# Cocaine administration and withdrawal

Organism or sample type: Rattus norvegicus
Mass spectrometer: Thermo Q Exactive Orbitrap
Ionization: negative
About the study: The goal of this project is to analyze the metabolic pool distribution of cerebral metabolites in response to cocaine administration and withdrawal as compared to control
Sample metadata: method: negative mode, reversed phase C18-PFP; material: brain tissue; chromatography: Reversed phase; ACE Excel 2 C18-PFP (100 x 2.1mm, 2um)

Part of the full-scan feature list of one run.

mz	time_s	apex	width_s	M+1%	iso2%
147.0	36	1.8e6	2	6	1
133.0	36	3.0e5	3	4	-
117.0	36	1.3e5	2	5	-
259.1	36	1.2e5	3	11	-
115.0	36	9.3e4	3	-	-
97.0	36	1.0e6	2	0	2
171.0	36	6.8e5	3	4	-
269.0	36	6.5e5	2	4	-
292.9	36	6.0e5	2	-	-
366.7	36	5.6e5	2	4	-
390.7	36	3.2e5	2	-	-
129.0	36	2.5e5	3	10	-
464.6	36	1.8e5	2	3	-
87.0	36	1.8e5	2	-	-
488.5	36	1.5e5	2	-	-
343.0	36	1.5e5	2	12	-
440.7	36	1.2e5	2	-	-
357.0	36	1.2e5	2	12	-
245.0	36	1.1e5	2	-	-
131.1	36	9.0e4	2	-	-
562.5	36	8.6e4	2	-	-
103.0	36	8.1e4	2	-	-
495.7	36	7.3e4	2	14	5
454.7	36	7.1e4	2	-	-
472.0	36	5.8e4	2	14	-
161.1	36	5.3e4	2	-	-
586.5	36	5.1e4	1	-	-
101.0	36	4.9e4	3	-	-
300.1	36	2.0e5	2	12	-
397.9	36	1.6e5	2	-	-
174.1	36	8.2e4	2	18	-
177.0	36	5.8e4	2	-	-
430.9	37	1.1e5	3	15	-
188.1	37	6.9e4	2	-	-
504.8	37	5.7e4	2	18	-
146.0	37	1.9e6	2	-	-
244.0	37	2.8e5	2	-	-
258.0	37	2.0e5	2	-	-
132.0	37	1.7e5	2	-	-
140.0	37	1.5e5	2	-	-
102.0	37	1.2e5	2	-	-
289.1	37	1.0e5	2	24	-
128.0	37	7.4e4	2	-	-
238.0	37	7.1e4	2	-	-
333.1	37	2.1e6	2	11	3
308.2	37	8.5e4	2	-	-
399.1	37	7.6e4	2	-	-
666.9	37	6.5e4	2	27	-
218.1	37	6.5e4	2	-	-
329.0	37	5.5e4	2	-	-
195.0	38	2.0e6	2	7	1
390.9	38	2.2e5	1	12	-
165.1	38	2.1e5	2	7	-
135.1	38	1.4e5	2	-	-
245.0	39	1.8e5	2	17	-
104.0	39	1.7e5	2	-	-
236.1	39	6.0e4	2	-	-
451.2	39	6.0e4	2	34	23
207.9	39	4.9e4	3	-	-
89.0	39	1.4e6	2	5	-
214.1	39	6.0e5	2	9	3
124.0	39	4.6e5	4	7	4
88.0	39	4.3e5	2	-	-
266.9	39	5.9e4	2	-	-
291.2	39	4.9e4	2	-	-
118.0	40	6.7e5	2	-	-
145.0	40	1.9e5	4	-	-
311.0	40	8.0e4	2	20	-
188.0	40	5.1e4	4	-	-
298.1	40	2.8e5	2	15	-
305.1	40	2.4e5	2	23	14
304.2	40	1.1e5	2	-	-
268.0	40	8.4e4	2	-	-
275.1	40	7.6e4	2	-	-
393.9	40	6.5e4	2	-	-
400.9	40	5.7e4	2	-	-
286.1	41	8.9e4	3	-	-
269.0	41	6.8e4	2	-	-
318.1	41	5.4e4	3	-	-
270.0	41	5.0e4	2	-	-
179.1	41	2.0e6	2	5	10
186.1	41	8.5e5	3	8	-
366.0	41	5.0e5	2	19	9
185.1	41	3.2e5	3	-	-
358.9	41	2.8e5	2	25	-
325.1	41	2.1e5	3	23	9
373.1	41	2.1e5	2	26	-
119.0	41	2.1e5	3	6	-
332.2	41	1.9e5	3	-	-
365.1	41	1.3e5	3	-	-
101.1	41	1.2e5	3	-	-
113.0	41	1.2e5	3	-	-
404.0	41	1.0e5	2	33	-
396.9	41	9.4e4	2	-	-
184.1	41	9.3e4	3	-	-
117.1	41	8.6e4	3	-	-
93.1	41	8.5e4	2	-	-
143.0	41	7.8e4	3	-	-
278.9	41	7.2e4	3	-	-
372.0	41	6.9e4	3	-	-
260.9	41	6.6e4	4	11	-
232.1	41	6.1e4	2	-	-
435.9	41	5.9e4	3	-	-
105.0	41	5.7e4	2	-	-
331.2	41	5.5e4	3	-	-
403.0	41	5.4e4	4	-	-
225.0	41	5.4e4	2	-	-
164.1	42	2.2e5	2	-	-
250.1	42	1.1e5	2	-	-
388.1	42	6.4e4	3	-	-
280.1	42	5.3e4	3	-	-
344.0	42	2.5e5	2	14	17
351.1	42	1.5e5	2	-	-
87.0	42	1.0e5	2	-	-
315.1	42	8.1e4	2	-	-
353.1	42	6.4e4	2	-	-
155.0	42	6.3e5	1	8	-
173.1	42	4.2e5	2	8	11
128.0	42	3.4e5	1	-	-
308.1	42	1.4e5	1	-	-
376.2	42	1.2e5	1	-	-
347.0	42	7.4e4	1	-	-
385.1	42	5.0e4	1	-	-
165.1	43	5.0e4	2	-	-
335.0	43	1.5e6	2	16	3
502.3	43	6.6e4	2	-	-
357.1	43	5.9e4	2	-	-
167.0	43	4.5e6	2	7	1
515.1	43	1.1e5	4	-	-
670.8	43	6.1e4	2	-	-
91.0	44	2.5e6	2	4	-
154.1	44	4.3e5	3	-	-
135.0	44	3.9e5	2	5	5
183.1	44	6.8e4	2	-	-
779.8	44	5.9e4	2	23	-
321.9	44	5.8e4	2	-	-
437.9	44	5.0e4	3	41	-
509.0	44	4.8e5	2	25	5
612.0	44	1.5e5	2	28	5
953.9	44	1.1e5	2	52	12
281.0	44	5.4e4	3	13	-
340.9	45	7.6e5	2	12	4
683.0	45	5.1e5	2	21	10
496.1	45	3.0e5	2	22	5
161.0	45	2.1e5	3	8	3
786.0	45	1.2e5	2	29	11
889.0	45	6.8e4	2	30	-
221.1	45	6.0e4	3	-	-
715.0	45	4.9e4	2	34	-
114.0	45	5.3e5	2	8	1
387.0	45	5.5e4	3	-	-
375.0	46	7.0e4	2	-	-
166.0	46	5.1e4	2	-	-
606.0	47	5.2e4	2	22	8
316.1	47	4.9e4	3	21	-
253.1	48	8.9e5	2	11	2
507.0	48	9.2e4	1	22	-
427.1	49	6.7e4	2	24	-
677.1	50	9.2e4	3	29	7
503.0	50	9.9e5	4	18	5
389.1	52	1.2e5	2	20	3
116.0	52	5.6e5	2	7	1
196.1	52	6.4e4	2	-	-
179.0	54	1.5e5	2	9	-
304.1	55	8.7e4	3	10	8
151.0	56	6.3e5	2	7	1
235.0	56	4.8e4	2	-	-
817.0	56	7.1e4	2	36	9
533.9	56	5.1e4	2	28	4
382.1	56	2.9e5	2	18	4
665.0	57	3.8e5	2	27	8
415.2	58	8.6e4	4	17	5
196.0	59	7.6e4	2	-	-
665.1	61	3.9e5	3	23	8
283.1	61	9.3e4	2	14	3
226.1	62	4.8e4	2	14	-
111.0	63	7.6e4	2	-	-
363.0	63	5.4e4	2	13	-
181.0	63	1.5e5	2	10	-
366.2	63	5.8e4	2	19	-
243.1	63	5.7e4	3	13	-
192.0	64	1.5e5	2	11	3
151.0	65	5.6e5	2	9	6
148.0	65	1.9e5	3	10	9
979.1	65	1.3e5	2	37	21
349.2	65	7.4e4	2	18	4
976.0	66	8.0e4	2	39	21
122.0	68	6.3e4	2	8	-
755.1	68	2.4e5	2	26	7
377.2	68	7.5e4	2	5	-
183.0	69	4.9e4	7	-	-
827.1	69	7.9e5	5	32	10
135.0	75	8.4e4	2	7	-
168.0	75	7.0e4	2	13	-
963.0	75	5.1e4	2	39	13
989.2	78	1.4e6	4	37	13
223.1	79	8.3e4	2	12	3
242.1	79	1.2e5	2	13	3
737.4	83	1.1e5	2	18	-
236.1	83	8.9e4	2	11	-
